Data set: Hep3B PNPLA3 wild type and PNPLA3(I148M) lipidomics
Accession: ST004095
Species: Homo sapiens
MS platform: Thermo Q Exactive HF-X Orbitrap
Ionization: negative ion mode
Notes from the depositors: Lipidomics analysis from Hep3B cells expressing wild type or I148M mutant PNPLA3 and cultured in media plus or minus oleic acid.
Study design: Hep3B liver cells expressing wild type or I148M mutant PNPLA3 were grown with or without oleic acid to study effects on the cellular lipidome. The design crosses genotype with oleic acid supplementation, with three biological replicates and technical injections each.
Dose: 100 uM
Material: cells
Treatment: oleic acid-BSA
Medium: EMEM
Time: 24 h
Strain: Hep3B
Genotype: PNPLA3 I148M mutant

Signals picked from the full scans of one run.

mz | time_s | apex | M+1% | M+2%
374.9064 | 907 | 4.3e4 | - | -
541.4831 | 907 | 4.3e4 | - | -
402.9846 | 907 | 4.1e4 | - | -
271.1915 | 907 | 4.1e4 | - | -
480.1638 | 907 | 4.0e4 | - | -
593.5881 | 907 | 3.8e4 | - | -
453.4313 | 908 | 3.7e5 | - | -
481.3323 | 908 | 3.0e5 | 33 | -
509.4937 | 908 | 2.7e5 | - | -
1260.0577 | 908 | 2.4e5 | 89 | -
226.9655 | 908 | 2.4e5 | - | -
395.3893 | 908 | 2.3e5 | 32 | -
425.4001 | 908 | 1.9e5 | 32 | -
537.5252 | 908 | 1.7e5 | 41 | -
236.1052 | 908 | 1.2e5 | - | -
397.3685 | 908 | 1.2e5 | - | -
565.5565 | 908 | 8.8e4 | 48 | -
483.4420 | 908 | 8.5e4 | - | -
404.9290 | 908 | 7.6e4 | - | -
299.2591 | 908 | 7.5e4 | - | -
348.9539 | 908 | 7.0e4 | - | -
852.5746 | 908 | 6.3e4 | - | -
579.5722 | 908 | 5.9e4 | - | -
685.5891 | 908 | 5.4e4 | - | -
265.1477 | 908 | 5.3e4 | - | -
773.6418 | 908 | 5.1e4 | - | -
761.6057 | 908 | 5.0e4 | - | -
334.9973 | 908 | 4.8e4 | - | -
283.1915 | 908 | 4.8e4 | - | -
815.6465 | 908 | 4.5e4 | - | -
1008.9007 | 908 | 4.5e4 | - | -
232.9863 | 909 | 3.0e5 | - | -
325.1842 | 909 | 2.4e5 | 24 | -
304.9139 | 909 | 1.9e5 | - | -
362.9412 | 909 | 1.7e5 | - | -
743.5952 | 909 | 1.5e5 | 56 | -
1314.0628 | 909 | 1.2e5 | 59 | 33
551.5410 | 909 | 1.1e5 | 45 | -
666.5138 | 909 | 9.8e4 | - | -
203.0597 | 909 | 9.1e4 | - | -
754.5760 | 909 | 9.0e4 | - | -
288.9365 | 909 | 8.4e4 | - | -
214.3719 | 909 | 8.2e4 | - | -
582.8807 | 909 | 8.0e4 | - | -
332.9217 | 909 | 8.0e4 | - | -
297.2435 | 909 | 7.9e4 | - | -
313.2384 | 909 | 7.5e4 | - | -
269.2122 | 909 | 6.6e4 | - | -
281.2487 | 909 | 6.4e4 | - | -
306.9190 | 909 | 6.2e4 | - | -
211.0972 | 909 | 6.1e4 | - | -
795.4121 | 909 | 5.8e4 | 51 | 82
285.2071 | 909 | 5.7e4 | - | -
527.3376 | 909 | 5.3e4 | - | -
550.8638 | 909 | 5.1e4 | - | -
247.8194 | 909 | 4.8e4 | - | -
356.9238 | 909 | 4.7e4 | - | -
274.9767 | 909 | 4.5e4 | - | -
228.9633 | 909 | 4.5e4 | - | -
430.0691 | 909 | 4.5e4 | - | -
451.4521 | 909 | 4.5e4 | - | -
243.1963 | 909 | 4.4e4 | - | -
507.4783 | 909 | 4.3e4 | - | -
1313.0664 | 909 | 4.2e4 | - | -
751.5747 | 909 | 4.0e4 | - | -
655.5079 | 910 | 3.0e5 | 56 | 41
701.5841 | 910 | 2.3e5 | 51 | 15
264.9343 | 910 | 2.3e5 | - | -
329.0326 | 910 | 2.2e5 | - | -
708.5471 | 910 | 2.0e5 | - | -
294.9529 | 910 | 1.7e5 | - | -
1289.8462 | 910 | 1.7e5 | 56 | 33
581.5271 | 910 | 1.5e5 | 52 | 47
411.3843 | 910 | 1.0e5 | 30 | -
336.9418 | 910 | 8.9e4 | - | -
300.9742 | 910 | 8.2e4 | - | -
255.2329 | 910 | 7.1e4 | - | -
394.8921 | 910 | 7.1e4 | - | -
267.0100 | 910 | 6.5e4 | - | -
210.8836 | 910 | 6.2e4 | - | -
849.6226 | 910 | 6.2e4 | - | -
420.9058 | 910 | 5.2e4 | - | -
367.9065 | 910 | 5.1e4 | - | -
414.8894 | 910 | 5.0e4 | - | -
326.9047 | 910 | 4.8e4 | - | -
268.9543 | 910 | 4.8e4 | - | -
779.5646 | 910 | 4.8e4 | - | -
493.4627 | 910 | 4.5e4 | - | -
857.6099 | 910 | 4.3e4 | - | -
576.8634 | 910 | 4.1e4 | - | -
396.8907 | 910 | 4.0e4 | - | -
446.9056 | 911 | 2.4e5 | - | -
452.9227 | 911 | 2.3e5 | - | -
523.5095 | 911 | 1.9e5 | - | -
520.9100 | 911 | 1.9e5 | - | -
527.4667 | 911 | 1.7e5 | 45 | -
906.6349 | 911 | 1.5e5 | 56 | -
610.5610 | 911 | 1.5e5 | 46 | -
510.4970 | 911 | 1.0e5 | - | -
710.6501 | 911 | 1.0e5 | - | -
